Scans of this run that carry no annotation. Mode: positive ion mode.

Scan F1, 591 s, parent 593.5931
57.0730/1.1;71.0918/1.7;81.0708/1.1;83.0525/1.0;83.0869/2.3;95.0862/1.2;109.0991/2.4;111.1197/2.4;139.1465/2.8;247.2325/1.2;247.2519/3.2;256.2614/13.3;257.1405/1.2;265.2522/3.3;277.2099/1.7;282.2794/30.0;310.3026/1.3;312.3251/100.0;338.3455/7.4;339.3499/2.3;387.2663/3.0;405.3464/1.5;575.4668/6.7

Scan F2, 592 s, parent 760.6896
272.2006/2.3;309.2590/1.1;334.3080/6.6;355.2961/4.7;381.3911/5.5;384.3274/41.2;395.3679/1.2;401.3537/40.9;403.3362/1.2;405.2332/1.2;449.3849/1.3;544.4535/1.4;645.6010/3.1;665.5960/100.0;665.6511/1.6;665.6872/4.8;666.5984/1.6;683.5859/6.8;683.6124/7.9;693.6358/2.1;701.6175/48.8;701.6602/3.5;707.6388/1.6;708.6329/1.1;725.5604/1.6;726.6490/5.7;760.6995/7.2

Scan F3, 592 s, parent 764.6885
81.0705/2.4;86.0998/2.0;95.0846/1.9;97.1028/2.6;109.1031/2.5;156.1450/1.2;201.1261/1.4;245.1857/4.9;247.2451/2.3;303.2747/6.7;303.3079/1.7;307.2268/4.2;309.2254/3.4;321.3207/8.7;338.3416/49.6;384.3160/11.9;401.3471/2.9;409.3459/1.5;427.3288/8.0;427.3587/100.0;428.3586/7.5;435.4299/2.0;453.3504/2.1;606.5048/1.2;665.6287/3.7;746.5418/5.3;746.5920/2.6;747.5494/5.3

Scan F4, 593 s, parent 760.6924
105.0716/1.8;145.1038/1.2;211.1455/1.2;355.3020/5.1;367.3061/3.5;384.3246/37.0;401.3547/34.6;429.4001/1.0;580.4945/1.2;601.4837/2.3;602.4257/1.0;665.5970/100.0;666.6117/1.6;683.6089/15.5;701.6168/44.4;715.5057/3.5;715.5420/3.1;725.6078/3.3;742.5336/1.6;760.6985/7.2

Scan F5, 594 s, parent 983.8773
179.1590/1.7;185.1156/1.9;207.1764/1.9;225.1908/2.8;239.1667/1.7;263.1971/2.6;281.2097/4.5;305.2097/4.7;357.2710/1.6;367.2994/1.9;384.3278/20.9;401.3548/33.0;411.2820/2.9;429.3046/4.7;511.3722/5.9;665.5970/98.1;683.6069/14.1;767.5445/1.5;767.5734/3.0;785.5862/3.7;803.5620/30.5;838.5994/5.7;947.8380/4.7;947.8837/2.0;965.6562/5.4;965.8479/11.7;965.8787/15.1;983.8779/100.0

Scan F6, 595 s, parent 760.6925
95.0899/1.2;105.0709/1.2;117.0726/1.1;131.0882/2.0;145.1026/1.6;300.2406/1.2;337.2875/1.2;355.2988/4.3;355.3163/1.2;367.3040/2.9;384.3281/47.0;401.3525/36.1;563.4527/2.0;601.5197/2.3;665.5972/100.0;666.6431/1.1;683.5983/18.2;701.6182/44.5;702.6100/2.2;725.5847/1.3;743.5150/1.9;760.6945/6.4

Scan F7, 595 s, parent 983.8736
384.3162/13.8;401.3491/15.3;665.5920/100.0;666.6008/4.5;683.5977/18.8;739.5687/7.1;947.8363/8.5;965.8268/5.4;965.8666/8.5;965.9002/9.0;983.8644/90.1

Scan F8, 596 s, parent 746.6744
105.0719/1.2;131.0838/1.5;355.3015/5.0;364.3562/2.6;367.2965/1.7;381.3803/9.1;384.3264/35.7;401.3524/33.5;548.4977/1.4;645.6309/4.2;645.6609/1.6;665.5959/100.0;666.6039/3.7;681.6623/1.1;683.6096/22.7;684.6178/1.6;693.6363/4.7;701.6183/56.1;702.6223/2.7;710.5407/2.7;728.5749/1.4;729.6636/2.8;746.6698/7.1

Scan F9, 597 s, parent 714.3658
133.0643/21.6;147.0843/10.9;163.0763/21.9;189.0965/9.0;207.1009/11.7;282.2804/17.8;325.1496/14.7;386.3328/22.5;386.3567/25.7;407.3396/9.9;407.3653/9.9;438.3729/13.7;535.4194/15.1;540.4544/15.2;552.5043/11.5;554.4715/11.5;642.5839/16.6;660.5961/8.4;661.4968/21.0;669.6390/33.8;678.5789/17.0;678.6086/86.9;678.6349/8.5;679.5029/57.4;696.5323/21.5;696.6106/86.2;696.6727/34.5;714.3685/100.0

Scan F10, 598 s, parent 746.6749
117.0731/1.2;131.0844/1.3;355.2984/5.5;367.2959/1.6;384.3273/42.0;401.3498/27.5;665.5990/100.0;666.5985/1.8;666.6232/1.6;683.6088/16.4;683.6556/1.1;693.5881/1.3;693.6328/2.7;701.6197/44.9;701.6855/1.3;702.6218/1.6;729.6419/1.1;746.6716/4.4

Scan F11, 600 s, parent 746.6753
105.0709/2.4;117.0694/1.7;131.0859/3.0;145.1011/1.3;173.1395/1.2;201.1627/1.5;215.1799/1.2;285.2292/2.1;286.2195/1.3;355.2977/9.2;367.3003/4.9;384.3254/55.5;385.3367/1.5;401.3523/39.6;566.5020/1.6;665.5399/1.2;665.5973/100.0;666.5968/2.7;669.6057/1.6;683.6076/22.9;687.6235/1.4;693.6223/3.9;693.6578/1.3;701.6198/65.6;702.6215/1.9;711.6477/1.6;729.6389/2.8;746.6827/5.2

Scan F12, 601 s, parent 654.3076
105.0730/6.0;107.0484/3.0;119.0500/4.8;121.0636/11.2;133.0640/20.1;145.0688/3.5;147.0823/5.3;161.0962/5.5;163.0739/21.3;189.0902/8.0;189.1033/2.0;307.1270/15.3;325.1396/5.2;619.4784/3.6;619.5170/3.6;654.3006/100.0

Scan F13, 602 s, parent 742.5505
255.2336/9.7;278.2394/13.8;290.2455/25.8;291.2234/8.9;291.2377/5.9;348.2916/11.3;392.3333/6.9;397.3768/6.9;401.3385/10.4;429.3468/7.2;532.4607/24.0;544.4414/10.1;544.4607/9.1;544.4788/9.2;562.4604/29.1;562.4818/69.0;629.4789/10.9;646.6253/8.8;647.5974/13.3;647.6398/27.6;665.6050/7.8;683.5907/9.1;683.6714/13.6;707.5065/6.9;707.5873/11.5;724.5369/100.0;725.5082/23.4;742.5399/57.9

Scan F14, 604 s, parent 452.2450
57.0718/10.8;60.0833/5.5;80.0513/100.0;89.0592/3.4;105.0750/11.0;147.0803/13.0;149.0233/43.6;173.0791/18.8;217.1011/10.5;393.3155/28.3

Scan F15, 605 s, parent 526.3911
57.0750/3.7;67.0532/5.9;80.0519/100.0;81.0713/4.4;102.1336/2.4;133.0833/5.6;149.0276/28.0;149.1331/17.7;508.4129/21.8;508.4399/5.5

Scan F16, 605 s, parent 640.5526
60.0838/18.4;95.0874/8.6;105.0704/31.5;106.0780/10.9;131.0874/14.1;247.2111/8.3;313.2699/40.6;355.3067/19.9;358.3130/71.5;359.3149/61.5;375.3343/25.6;376.3416/37.6;382.3973/15.5;384.3176/17.3;384.3357/13.8;385.3314/100.0;402.3345/10.6;402.3562/35.3;587.4939/17.1;604.5486/30.3;605.4595/28.2;605.5074/8.7;622.4584/13.2;622.4866/13.2;622.5677/13.2;622.5977/26.4;622.6333/33.0;623.5319/22.0

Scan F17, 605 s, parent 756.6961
100.1132/4.6;278.2489/3.3;358.3126/27.2;358.3350/6.2;375.3308/12.0;381.3864/11.5;382.3842/12.2;383.3968/7.7;384.3267/36.4;397.3792/5.2;401.3518/11.1;401.3698/6.6;425.3549/5.4;558.5092/4.6;620.6334/4.9;639.5714/100.0;639.6142/9.1;646.6570/6.7;647.6289/5.0;647.6602/8.3;657.5892/38.4;657.6189/11.7;665.6130/16.0;683.4534/6.8;683.6362/5.1;721.5374/12.3;738.5521/5.3;756.7021/49.3

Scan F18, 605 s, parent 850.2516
73.0490/4.3;147.0650/2.1;207.0350/2.9;221.0854/4.1;223.0656/8.7;266.9993/15.0;281.0516/24.9;297.0816/8.0;324.9862/2.7;326.9696/3.0;341.0209/29.6;355.0710/100.0;371.1011/57.0;400.9885/2.5;415.0301/6.1;415.0513/3.8;429.0888/30.5;445.1195/33.3;503.1048/5.0;519.1265/2.3;573.4913/2.4;577.1258/3.2;815.1896/8.8;815.2385/2.9;815.5836/6.7;832.5720/1.9;833.5640/7.0;850.2567/36.0

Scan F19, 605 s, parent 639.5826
100.1128/6.5;105.0699/12.6;131.0824/4.2;173.1338/2.3;266.2519/3.8;355.2956/8.8;355.3694/2.7;356.3599/6.0;356.3742/7.4;356.3864/2.2;357.3755/11.1;358.2809/3.9;358.3104/60.3;364.3493/3.4;365.3622/5.6;367.3114/2.8;375.3342/26.1;381.3843/2.6;382.3851/10.5;383.3894/8.0;384.3276/48.4;401.3510/22.6;411.3541/4.1;603.6025/2.2;621.4511/2.2;621.5297/11.1;621.6138/100.0;639.5833/70.8

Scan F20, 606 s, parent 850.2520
73.0493/4.5;147.0672/5.7;221.0895/5.6;223.0646/5.5;267.0007/11.8;281.0521/25.6;297.0846/10.3;299.0681/3.7;341.0237/20.6;355.0701/100.0;356.0716/2.1;359.0243/3.0;371.1003/54.2;389.1221/2.6;415.0259/2.2;429.0887/35.4;445.1217/28.1;503.1099/10.3;503.1478/2.4;519.1355/6.8;679.5726/85.8;680.5932/2.8;799.1651/2.5;815.2026/7.3;815.2213/6.6;815.5665/3.5;833.5714/9.7;850.2526/54.3

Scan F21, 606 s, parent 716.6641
105.0694/2.6;145.1031/1.2;353.2797/1.1;355.3012/4.3;358.3091/29.0;375.3384/13.7;375.3764/1.5;384.3268/22.6;401.3564/16.8;639.5813/100.0;640.5691/2.7;640.5951/1.5;657.5889/30.6;662.5791/1.1;662.5973/1.7;663.5735/4.0;680.6273/4.2;681.5914/3.2;699.5765/2.0;699.5961/1.2;716.6537/16.8

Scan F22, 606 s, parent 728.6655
105.0691/1.6;176.1530/1.2;275.2013/1.1;277.2130/1.1;355.3044/7.7;358.3133/14.5;383.3966/1.3;384.3267/40.8;386.3492/4.4;401.3509/29.9;401.3785/1.8;639.5758/6.8;639.6207/1.1;647.6269/10.9;665.5047/3.8;665.5955/100.0;666.6063/1.2;669.6108/1.2;674.6312/2.4;675.5487/2.3;683.5733/3.5;683.6017/18.5;683.6425/12.1;693.6168/5.4;693.6457/1.2;710.5712/4.8;710.6235/3.6;711.5618/1.8

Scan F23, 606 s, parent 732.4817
74.0985/8.3;80.0501/43.4;105.0723/31.8;355.3042/9.0;381.3667/9.4;384.3292/100.0;401.3588/27.1;443.3709/10.1;552.4698/33.8;570.4860/11.5;639.5632/24.3;639.5892/12.1;653.4489/69.4;657.5967/8.2;665.5695/45.1;665.5985/84.3;665.6358/20.6;669.6036/47.6;679.5690/12.5;679.6335/16.7;683.6249/31.3;696.6286/16.9;697.5031/12.7;697.6206/8.4;701.6215/57.1;701.6496/21.2;714.6141/12.8;732.4818/66.9

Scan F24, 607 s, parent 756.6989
46.0721/2.0;74.1006/3.9;100.1132/6.3;161.1420/3.8;271.2505/2.5;358.3117/15.5;375.3365/14.4;384.3280/21.9;401.3540/13.4;409.3492/4.5;639.5443/5.7;639.5839/63.0;639.6292/5.7;657.5935/37.2;665.5940/3.8;683.6227/5.9;702.5922/4.0;703.3888/7.9;703.5042/5.9;705.5938/100.0;705.6422/5.9;705.6711/2.0;721.5311/4.0;721.5804/4.0;738.5950/11.1;738.7089/4.1;739.6017/6.1;756.7040/22.5

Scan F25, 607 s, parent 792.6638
105.0737/24.3;175.1192/15.7;275.2043/6.6;335.2710/21.7;337.2726/18.2;358.3097/37.4;358.3278/7.5;373.1962/15.3;411.3635/24.1;595.4747/38.6;613.4938/39.2;639.5563/20.0;639.5761/100.0;639.6053/10.0;657.5897/71.0;707.6067/21.0;724.6208/63.9;739.5479/10.8;739.5901/32.3;757.5536/21.8;774.5418/50.0;774.5931/44.0;792.6719/22.3

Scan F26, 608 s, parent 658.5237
105.0704/3.9;106.0744/1.5;122.0979/1.1;131.0878/1.2;145.1011/1.2;272.2117/1.0;355.3008/1.6;356.3029/3.6;358.2821/1.5;358.3127/13.0;359.3149/28.7;367.2976/1.2;375.3401/8.5;376.3387/9.2;376.3609/1.0;384.3278/12.6;385.3278/18.0;386.3426/1.2;401.3536/8.1;402.3576/11.8;403.3637/1.4;497.3827/13.4;639.5936/1.3;640.5844/100.0;641.6155/2.3

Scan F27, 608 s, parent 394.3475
106.0692/3.3;134.0983/19.0;159.1177/0.7;322.2482/2.3;394.3431/100.0

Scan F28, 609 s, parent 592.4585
81.0719/4.2;83.0873/16.1;95.0838/4.6;116.9671/5.1;124.0046/5.3;137.1339/4.1;227.2120/7.1;252.2736/5.6;255.2109/7.5;277.2180/44.0;295.2317/28.4;318.2763/15.8;334.2305/15.2;334.2440/57.4;336.2935/34.5;352.2552/13.3;354.3040/6.7;394.3668/4.7;395.3687/42.1;556.5100/5.6;557.4667/11.1;574.4463/100.0;574.4699/7.1;574.5179/17.0;574.5492/5.7;574.5737/5.7;575.2859/11.3;575.4689/11.3

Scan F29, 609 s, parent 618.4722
95.0872/5.1;109.1025/3.4;111.0456/3.4;116.9655/3.5;126.0558/6.4;135.1160/8.0;138.0560/10.0;147.1161/8.9;149.1354/5.0;163.1490/4.1;168.0706/14.2;175.1416/12.9;186.0766/4.4;201.1127/3.5;203.1707/4.6;204.0874/23.1;229.2023/8.0;243.2279/3.8;257.2230/5.2;315.3098/5.8;395.3630/14.5;397.3815/100.0;401.2121/6.5;413.3692/11.6;529.2646/5.6;555.4309/7.7;583.4252/16.7;618.4664/53.3

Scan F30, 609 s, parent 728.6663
105.0714/1.5;117.0681/1.5;131.0829/1.2;215.1763/1.8;355.2993/4.6;366.3161/1.5;367.2997/1.5;383.3501/1.1;384.3240/34.3;386.3434/1.8;401.3530/31.4;599.5195/2.4;647.6212/4.5;647.6458/2.0;665.5289/2.0;665.5986/100.0;666.6046/1.4;674.5707/1.6;675.5488/1.1;682.6472/2.8;683.6114/28.6;693.5546/1.3;705.5935/36.7;706.5781/1.6;710.5956/5.5;710.6359/2.0;711.6692/1.1;728.6711/5.3

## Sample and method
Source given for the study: unidentified soil organisms
MS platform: TripleTOF 5600
Study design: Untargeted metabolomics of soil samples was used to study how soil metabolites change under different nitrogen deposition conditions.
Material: soil
Method: positive mode, TripleTOF 5600
Project: Nitrogen deposition soil samples
Tags: untargeted soil metabolomics
MassIVE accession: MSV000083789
